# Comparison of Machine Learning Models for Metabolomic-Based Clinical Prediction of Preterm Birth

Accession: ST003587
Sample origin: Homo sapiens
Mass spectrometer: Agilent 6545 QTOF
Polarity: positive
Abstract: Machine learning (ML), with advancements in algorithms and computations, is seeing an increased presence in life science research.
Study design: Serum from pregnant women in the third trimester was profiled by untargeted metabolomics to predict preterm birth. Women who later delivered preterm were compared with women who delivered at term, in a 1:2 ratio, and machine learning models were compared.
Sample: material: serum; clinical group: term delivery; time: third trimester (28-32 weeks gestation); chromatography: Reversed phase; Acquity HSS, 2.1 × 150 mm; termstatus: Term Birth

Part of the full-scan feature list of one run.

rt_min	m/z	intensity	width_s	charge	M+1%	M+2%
5.51	227.125	7.0e2	4	-	-	-
5.51	125.541	4.9e2	4	-	-	-
5.51	139.006	4.1e2	2	-	-	-
5.51	473.913	3.6e2	4	-	-	-
5.51	253.141	9.8e2	4	-	-	-
5.51	211.094	9.7e2	4	-	-	-
5.51	134.547	9.4e2	3	-	-	-
5.51	227.059	7.3e2	3	-	-	-
5.51	67.996	3.8e2	6	-	-	-
5.51	214.918	2.7e2	5	-	-	-
5.52	268.085	3.4e2	2	-	-	-
5.52	239.125	2.7e2	1	-	-	-
5.53	223.130	5.3e2	10	-	-	-
5.53	223.093	6.0e2	5	-	-	-
5.53	215.127	5.2e2	8	-	-	-
5.53	156.559	3.2e2	2	-	-	-
5.54	134.118	2.7e2	2	-	-	-
5.54	488.590	3.5e2	3	-	-	-
5.54	277.103	3.5e2	4	-	-	-
5.54	233.139	2.9e2	2	-	-	-
5.55	567.333	3.8e2	5	-	-	-
5.55	299.182	2.6e2	2	-	-	-
5.56	88.509	4.1e2	20	-	-	-
5.57	202.017	6.2e2	3	-	-	-
5.57	101.059	4.9e2	6	-	-	-
5.57	241.104	3.7e2	2	-	-	-
5.57	281.134	2.9e2	3	-	-	-
5.58	160.992	1.1e3	3	-	-	-
5.58	269.136	8.9e2	7	-	-	-
5.58	283.150	6.2e2	5	-	-	-
5.58	217.990	4.5e2	4	-	-	-
5.58	333.170	3.3e2	3	-	-	-
5.58	225.146	3.2e2	3	-	-	-
5.58	87.925	2.6e2	2	-	-	-
5.59	197.115	5.3e2	5	-	-	-
5.59	239.125	4.9e2	6	-	-	-
5.59	69.495	3.9e2	9	-	-	-
5.60	235.154	6.1e2	5	-	-	-
5.60	167.013	3.9e2	29	-	-	-
5.61	249.109	1.1e3	10	-	-	-
5.62	321.130	4.0e2	7	-	-	-
5.62	221.078	7.1e2	3	-	-	-
5.62	237.109	3.3e2	4	-	-	-
5.62	237.146	3.0e2	3	-	-	-
5.63	161.064	5.0e2	3	-	-	-
5.63	131.929	4.1e2	7	-	-	-
5.63	156.068	4.1e2	3	-	-	-
5.63	136.056	3.6e2	3	-	-	-
5.63	253.140	3.6e2	3	-	-	-
5.63	343.067	3.4e2	2	-	-	-
5.63	217.082	3.0e2	3	-	-	-
5.64	271.115	1.1e3	5	-	-	-
5.64	292.070	1.1e3	4	-	-	-
5.64	305.161	6.2e2	2	-	-	-
5.64	285.065	5.9e2	4	-	-	-
5.64	86.517	3.9e2	5	-	-	-
5.64	291.051	3.3e2	2	-	-	-
5.64	293.135	2.8e2	3	-	-	-
5.64	87.925	2.5e2	3	-	-	-
5.64	71.085	6.2e2	4	-	-	-
5.64	115.960	2.7e2	3	-	-	-
5.65	235.092	7.7e2	4	-	-	-
5.65	209.200	3.6e2	5	-	-	-
5.65	112.991	3.8e2	2	-	-	-
5.66	186.221	9.1e2	4	-	-	-
5.66	275.101	8.8e2	3	-	-	-
5.66	145.035	2.6e2	2	-	-	-
5.67	251.136	1.1e3	3	-	-	-
5.67	122.097	2.4e2	3	-	-	-
5.68	177.088	7.1e2	4	-	-	-
5.69	239.162	3.0e2	9	-	-	-
5.69	128.106	2.7e2	2	-	-	-
5.69	293.135	3.0e2	6	-	-	-
5.70	267.120	6.8e2	9	-	-	-
5.70	115.960	3.8e2	8	-	-	-
5.70	181.120	2.9e2	2	-	-	-
5.70	134.118	2.7e2	4	-	-	-
5.71	494.300	3.2e2	4	-	-	-
5.72	199.093	3.9e2	9	-	-	-
5.72	493.297	1.1e3	8	-	-	-
5.73	207.159	5.6e2	3	-	-	-
5.73	104.008	3.9e2	8	-	-	-
5.73	267.156	3.2e2	2	-	-	-
5.73	131.929	2.9e2	3	-	-	-
5.74	943.987	2.8e2	8	-	-	-
5.74	333.143	4.5e2	3	-	-	-
5.74	205.083	3.8e2	10	-	-	-
5.75	233.201	9.1e2	5	-	-	-
5.75	228.160	4.1e2	3	-	-	-
5.75	140.068	3.2e2	3	-	-	-
5.76	291.118	2.8e2	3	-	-	-
5.76	106.005	2.8e2	4	-	-	-
5.76	250.141	5.0e2	5	-	-	-
5.77	151.070	4.8e2	3	-	-	-
5.77	153.128	4.4e2	3	-	-	-
5.78	98.984	6.5e2	5	-	-	-
5.78	210.111	6.2e2	3	-	-	-
5.78	253.140	5.4e2	5	-	-	-
5.80	357.187	1.0e3	7	-	-	-
5.80	537.323	8.8e2	7	-	-	-
5.80	265.104	2.9e2	3	-	-	-
5.81	421.222	7.9e2	3	-	-	-
5.81	238.141	7.5e2	3	-	-	-
5.81	309.130	4.1e2	6	-	-	-
5.82	314.231	4.6e2	2	-	-	-
5.82	274.141	5.3e2	5	-	-	-
5.83	241.141	6.4e2	6	-	-	-
5.83	156.051	4.2e2	4	-	-	-
5.83	237.146	4.1e2	9	-	-	-
5.83	137.551	3.4e2	2	-	-	-
5.84	156.068	9.8e2	6	-	-	-
5.84	311.145	8.0e2	4	-	-	-
5.84	403.229	7.7e2	4	-	-	-
5.84	117.091	5.5e2	4	-	-	-
5.84	332.120	5.2e2	3	-	-	-
5.84	131.929	3.9e2	11	-	-	-
5.84	217.589	3.8e2	2	-	-	-
5.84	259.102	3.6e2	4	-	-	-
5.84	237.061	3.4e2	3	-	-	-
5.85	297.172	1.2e3	2	2	51	-
5.85	161.065	1.0e3	6	-	-	-
5.85	297.062	1.0e3	4	-	-	-
5.85	229.075	9.8e2	4	-	-	-
5.85	425.212	9.5e2	3	-	-	-
5.85	307.157	9.3e2	3	-	-	-
5.85	321.121	8.5e2	3	-	-	-
5.85	107.966	8.4e2	3	-	-	-
5.85	223.048	7.2e2	3	-	-	-
5.85	457.168	4.9e2	3	-	-	-
5.85	345.157	3.2e2	2	-	-	-
5.85	334.137	3.1e2	2	-	-	-
5.85	419.194	9.9e2	3	-	-	-
5.85	313.147	9.1e2	3	-	-	-
5.85	112.991	8.5e2	6	-	-	-
5.85	360.056	6.5e2	4	-	-	-
5.85	219.089	6.0e2	3	-	-	-
5.85	336.086	5.5e2	3	-	-	-
5.85	456.141	4.3e2	2	-	-	-
5.85	263.058	4.3e2	2	-	-	-
5.85	327.142	4.2e2	4	-	-	-
5.85	377.047	2.9e2	3	-	-	-
5.85	350.029	2.7e2	4	-	-	-
5.86	324.134	7.4e2	4	-	-	-
5.86	205.083	7.1e2	4	-	-	-
5.86	331.617	4.9e2	3	-	-	-
5.86	90.976	4.0e2	5	-	-	-
5.86	251.088	2.9e2	2	-	-	-
5.86	285.065	5.3e2	4	-	-	-
5.87	140.068	5.2e2	10	-	-	-
5.87	375.234	7.2e2	7	-	-	-
5.87	86.518	6.3e2	5	-	-	-
5.87	281.135	3.7e2	8	-	-	-
5.88	237.109	5.3e2	7	-	-	-
5.88	265.051	3.1e2	3	-	-	-
5.88	265.140	2.6e2	2	-	-	-
5.88	265.104	3.2e2	3	-	-	-
5.88	261.091	2.9e2	3	-	-	-
5.89	283.151	5.9e2	8	-	-	-
5.89	581.349	5.2e2	7	-	-	-
5.89	329.193	4.8e2	8	-	-	-
5.91	271.151	3.1e2	4	-	-	-
5.91	123.080	4.8e2	3	-	-	-
5.91	156.138	3.6e2	2	-	-	-
5.92	465.247	4.2e2	4	-	-	-
5.92	115.960	2.9e2	2	-	-	-
5.93	88.509	3.3e2	3	-	-	-
5.94	419.260	9.7e2	10	-	-	-
5.94	273.167	4.6e2	2	-	-	-
5.95	179.105	5.2e2	4	-	-	-
5.95	357.187	3.1e2	3	-	-	-
5.96	229.141	5.0e2	4	-	-	-
5.96	223.130	8.0e2	4	-	-	-
5.97	207.099	1.1e3	17	-	-	-
5.97	195.099	4.8e2	6	-	-	-
5.97	287.182	4.0e2	4	-	-	-
5.97	374.214	3.5e2	4	-	-	-
5.97	69.495	4.3e2	2	-	-	-
5.97	327.176	3.4e2	3	-	-	-
5.98	177.006	4.6e2	42	-	-	-
5.99	104.008	3.5e2	2	-	-	-
5.99	139.112	3.2e2	1	-	-	-
5.99	209.079	3.0e2	2	-	-	-
5.99	333.144	4.3e2	4	-	-	-
6.00	144.138	5.0e2	3	-	-	-
6.00	283.151	3.3e2	5	-	-	-
6.01	131.929	2.7e2	2	-	-	-
6.01	243.157	8.9e2	6	-	-	-
6.01	81.520	8.6e2	93	-	-	-
6.02	295.151	7.9e2	4	-	-	-
6.02	281.135	3.9e2	5	-	-	-
6.03	280.018	4.0e2	2	-	-	-
6.04	265.188	4.0e2	2	-	-	-
6.04	103.955	3.6e2	9	-	-	-
6.04	167.013	3.1e2	4	-	-	-
6.04	100.112	2.7e2	3	-	-	-
6.05	203.104	5.8e2	4	-	-	-
6.05	271.151	5.5e2	7	-	-	-
6.05	267.120	2.8e2	4	-	-	-
6.06	237.109	3.5e2	6	-	-	-
6.07	463.286	1.0e3	9	-	-	-
6.08	309.130	7.4e2	4	-	-	-
6.08	88.509	4.9e2	8	-	-	-
6.09	223.094	5.5e2	4	-	-	-
6.09	247.153	5.2e2	7	-	-	-
6.09	177.148	3.9e2	3	-	-	-
6.09	291.117	7.3e2	5	-	-	-
6.09	104.008	3.6e2	10	-	-	-
6.10	163.568	5.2e2	5	-	-	-
6.10	237.146	5.1e2	8	-	-	-
6.11	239.162	5.7e2	5	-	-	-
6.11	158.002	4.5e2	80	-	-	-
6.12	251.125	3.5e2	13	-	-	-
6.12	253.140	3.5e2	7	-	-	-
6.12	283.151	8.1e2	5	-	-	-
6.12	239.088	4.3e2	3	-	-	-
6.12	103.955	3.6e2	10	-	-	-
6.12	67.996	2.9e2	3	-	-	-
6.13	282.167	4.9e2	3	-	-	-
6.13	235.130	3.4e2	7	-	-	-
6.13	507.312	9.7e2	9	1	30	-
6.14	271.150	6.4e2	4	-	-	-
6.14	239.125	2.3e2	3	-	-	-
6.15	100.111	2.9e2	3	-	-	-
6.15	225.110	3.3e2	3	-	-	-
6.17	204.100	9.9e2	3	-	-	-
6.17	285.096	4.0e2	3	-	-	-
6.19	140.068	3.2e2	3	-	-	-
6.19	551.338	9.0e2	8	-	-	-
6.20	211.094	6.8e2	4	-	-	-
6.20	265.141	4.1e2	17	-	-	-
6.20	303.119	4.8e2	3	-	-	-
6.22	325.161	4.7e2	16	-	-	-
6.22	233.114	2.6e2	6	-	-	-
6.24	357.188	7.5e2	4	-	-	-
6.24	302.232	3.7e2	3	-	-	-
6.24	145.034	2.8e2	2	-	-	-
6.25	241.140	3.7e2	4	-	-	-
6.26	130.966	2.7e2	3	-	-	-
6.27	239.162	7.4e2	4	-	-	-
6.27	180.048	2.8e2	3	-	-	-
6.27	237.109	6.9e2	5	-	-	-
6.28	595.365	6.7e2	8	-	-	-
6.28	197.078	4.2e2	4	-	-	-
6.29	144.138	8.0e2	3	-	-	-
6.30	104.008	2.8e2	6	-	-	-
6.31	255.120	1.0e3	4	-	-	-
6.31	267.120	6.0e2	4	-	-	-
6.31	91.007	4.3e2	17	-	-	-
6.31	249.109	3.5e2	3	-	-	-
6.31	112.956	3.6e2	3	-	-	-
6.32	105.033	3.9e2	2	-	-	-
6.34	639.391	4.6e2	9	-	-	-
6.34	131.929	3.4e2	6	-	-	-
6.34	369.187	4.1e2	13	-	-	-
6.34	261.110	3.8e2	7	-	-	-
6.34	223.093	2.7e2	3	-	-	-
6.35	363.216	3.8e2	3	-	-	-
6.35	103.955	3.8e2	11	-	-	-
6.35	100.075	2.3e2	3	-	-	-
6.36	104.008	3.3e2	3	-	-	-
6.36	223.150	2.8e2	4	-	-	-
6.36	323.146	5.5e2	20	-	-	-
6.36	235.130	4.7e2	7	-	-	-
6.36	299.146	3.6e2	3	-	-	-
6.36	145.034	3.2e2	2	-	-	-
6.37	167.013	2.9e2	2	-	-	-
6.38	209.114	5.6e2	4	-	-	-
6.38	311.145	3.3e2	3	-	-	-
6.38	91.007	3.1e2	6	-	-	-
6.38	683.416	3.0e2	2	-	-	-
6.39	252.156	1.1e3	4	-	-	-
6.39	265.141	3.8e2	7	-	-	-
6.39	67.996	2.6e2	3	-	-	-
6.40	100.112	3.2e2	3	-	-	-
6.41	357.187	8.4e2	3	-	-	-
6.41	279.156	3.4e2	9	-	-	-
6.42	97.969	3.8e2	32	-	-	-
6.42	375.216	3.7e2	6	-	-	-
6.43	255.193	4.2e2	2	-	-	-
6.44	122.096	3.2e2	6	-	-	-
6.44	70.991	3.0e2	3	-	-	-
6.44	337.162	1.0e3	3	-	-	-
6.44	329.156	4.2e2	9	-	-	-
6.44	167.013	2.8e2	2	-	-	-
6.45	195.099	7.2e2	5	-	-	-
6.45	293.136	5.0e2	9	-	-	-
6.46	243.157	4.2e2	4	-	-	-
6.46	251.125	2.9e2	8	-	-	-
6.48	279.120	2.6e2	2	-	-	-
6.49	250.141	3.1e2	3	-	-	-
6.49	131.929	4.0e2	23	-	-	-
6.49	104.008	3.1e2	8	-	-	-
6.50	103.955	3.0e2	12	-	-	-
6.52	91.007	3.8e2	7	-	-	-
6.52	67.996	3.1e2	2	-	-	-
6.52	339.177	3.0e2	7	-	-	-
6.52	433.275	4.9e2	8	-	-	-
6.53	302.031	4.4e2	3	-	-	-
6.55	477.302	5.8e2	8	-	-	-
6.57	432.256	4.4e2	4	-	-	-
6.57	69.495	3.5e2	35	-	-	-
6.58	148.112	9.4e2	3	-	-	-
6.58	121.088	3.3e2	2	-	-	-
6.59	521.328	7.5e2	9	-	-	-
6.59	387.234	4.3e2	6	-	-	-
6.60	144.139	4.7e2	4	-	-	-
6.60	122.096	3.3e2	14	-	-	-
6.60	224.128	1.1e3	4	-	-	-
6.60	236.162	3.1e2	3	-	-	-
6.61	263.125	5.6e2	7	-	-	-
6.61	110.008	2.9e2	3	-	-	-
6.62	193.120	5.9e2	7	-	-	-
6.62	261.169	3.6e2	2	-	-	-
6.63	565.354	6.5e2	9	-	-	-
6.64	325.160	2.8e2	4	-	-	-
6.64	243.158	4.1e2	5	-	-	-
6.64	331.209	3.5e2	4	-	-	-
6.65	112.956	3.0e2	5	-	-	-
6.66	278.172	4.7e2	3	-	-	-
6.66	256.190	4.2e2	3	-	-	-
6.67	609.380	5.9e2	8	-	-	-
6.67	401.167	4.7e2	3	-	-	-
6.67	142.563	4.2e2	4	-	-	-
6.68	227.125	6.4e2	4	-	-	-
6.69	109.101	5.0e2	4	-	-	-
6.69	167.013	3.4e2	24	-	-	-
6.70	313.161	1.1e3	5	-	-	-
6.71	311.145	6.5e2	18	-	-	-
6.71	653.406	5.6e2	7	-	-	-
6.72	101.949	9.5e2	89	-	-	-
6.72	271.115	5.5e2	5	-	-	-
6.72	375.234	3.4e2	3	-	-	-
6.72	309.166	2.8e2	2	-	-	-
6.72	67.996	2.8e2	2	-	-	-
6.73	251.125	4.2e2	8	-	-	-
6.74	697.432	3.2e2	5	-	-	-
6.74	87.925	2.6e2	3	-	-	-
6.75	356.279	6.8e2	2	-	-	-
6.75	360.211	4.5e2	8	-	-	-
6.76	177.007	3.6e2	11	-	-	-
6.76	112.955	2.6e2	5	-	-	-
6.76	382.224	5.1e2	10	-	-	-
6.76	943.988	3.6e2	60	-	-	-
6.76	214.917	3.4e2	14	-	-	-
6.77	297.130	3.3e2	3	-	-	-
6.77	134.118	3.2e2	5	-	-	-
6.78	237.109	4.8e2	9	-	-	-
6.78	253.141	3.9e2	6	-	-	-
6.78	100.112	3.1e2	3	-	-	-
6.79	140.068	3.3e2	9	-	-	-
6.80	193.120	4.5e2	6	-	-	-
6.80	334.237	6.7e2	4	-	-	-
6.80	226.974	4.3e2	2	-	-	-
6.80	249.145	2.8e2	3	-	-	-
6.81	404.237	4.9e2	9	-	-	-
6.81	233.114	3.6e2	5	-	-	-
6.82	263.125	3.1e2	2	-	-	-
6.82	210.146	7.7e2	3	-	-	-
6.83	188.165	4.0e2	2	-	-	-
6.83	112.956	3.8e2	4	-	-	-
6.83	369.186	3.3e2	4	-	-	-
6.85	177.007	4.1e2	32	-	-	-
6.85	426.250	4.1e2	9	-	-	-
6.86	448.263	3.5e2	5	-	-	-
6.86	100.112	3.0e2	3	-	-	-
6.86	67.996	2.6e2	3	-	-	-
6.86	277.141	3.4e2	2	-	-	-
6.88	103.955	3.5e2	13	-	-	-
6.88	315.177	7.2e2	4	-	-	-
6.88	242.174	3.5e2	3	-	-	-
6.89	205.120	1.1e3	3	-	-	-
6.89	97.969	4.7e2	64	-	-	-
6.89	69.494	3.7e2	5	-	-	-
6.89	190.126	3.5e2	2	-	-	-
6.89	87.925	3.4e2	2	-	-	-
6.89	140.068	3.3e2	6	-	-	-
6.90	253.140	3.1e2	4	-	-	-
6.91	263.125	2.3e2	2	-	-	-
6.92	195.138	1.1e3	6	-	-	-
6.92	125.096	6.7e2	4	-	-	-
6.92	301.197	4.3e2	5	-	-	-
6.92	149.540	3.7e2	2	-	-	-
6.92	203.128	3.3e2	2	-	-	-
6.92	230.175	6.7e2	6	-	-	-
6.92	132.549	6.0e2	4	-	-	-
6.92	449.211	5.4e2	2	-	-	-
6.92	302.044	4.2e2	3	-	-	-
6.92	282.100	3.9e2	3	-	-	-
6.92	298.072	3.2e2	2	-	-	-
6.92	222.101	2.8e2	2	-	-	-
6.93	142.056	5.9e2	2	-	-	-
6.93	157.122	5.6e2	3	-	-	-
6.93	323.146	4.3e2	10	-	-	-
6.93	271.151	3.8e2	3	-	-	-
6.93	145.034	3.0e2	2	-	-	-
6.94	198.185	3.8e2	2	-	-	-
6.94	241.120	3.2e2	1	-	-	-
6.95	339.141	4.2e2	5	-	-	-
6.95	249.146	3.9e2	5	-	-	-
6.96	251.162	3.2e2	4	-	-	-
